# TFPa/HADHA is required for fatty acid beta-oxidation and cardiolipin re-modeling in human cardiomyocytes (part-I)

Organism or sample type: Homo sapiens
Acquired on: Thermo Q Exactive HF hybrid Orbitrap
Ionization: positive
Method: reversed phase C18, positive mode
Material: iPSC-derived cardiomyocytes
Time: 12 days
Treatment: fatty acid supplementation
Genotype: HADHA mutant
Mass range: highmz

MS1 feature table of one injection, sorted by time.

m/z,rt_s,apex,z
1658.0695,262,8.7e4,-
1701.1191,262,8.6e4,1
1258.7960,262,4.9e4,1
1637.0607,262,6.2e5,1
1484.0684,262,5.9e5,1
1579.0943,262,4.6e5,1
1434.0533,262,4.6e5,1
1603.0944,262,4.6e5,1
1687.0806,262,3.7e5,1
1706.0725,262,3.6e5,1
1551.0594,262,3.0e5,1
1535.0887,262,2.7e5,-
1730.0690,262,2.7e5,1
1575.0598,262,2.6e5,1
1244.7854,262,2.2e5,1
1659.0468,262,2.2e5,1
1619.0355,262,2.1e5,1
1695.0670,262,1.9e5,1
1692.0367,262,1.8e5,-
1266.7132,262,1.7e5,1
1672.0639,262,1.6e5,-
1817.0586,262,1.6e5,1
1332.9799,262,1.6e5,2
1838.0435,262,1.6e5,-
1629.1138,262,1.4e5,1
1715.1193,262,1.3e5,-
1625.0748,262,1.2e5,1
1272.8155,262,1.1e5,1
1521.1311,262,1.0e5,-
1753.0488,262,9.5e4,1
1242.8017,262,8.6e4,-
1653.1113,262,8.5e4,1
1587.0350,262,8.4e4,-
1728.0474,262,8.2e4,1
1737.5474,262,6.9e4,1
1713.0195,262,6.8e4,1
1291.7613,262,6.4e4,-
1651.0855,262,5.9e4,1
1384.0150,262,5.8e4,2
1840.0543,262,5.7e4,-
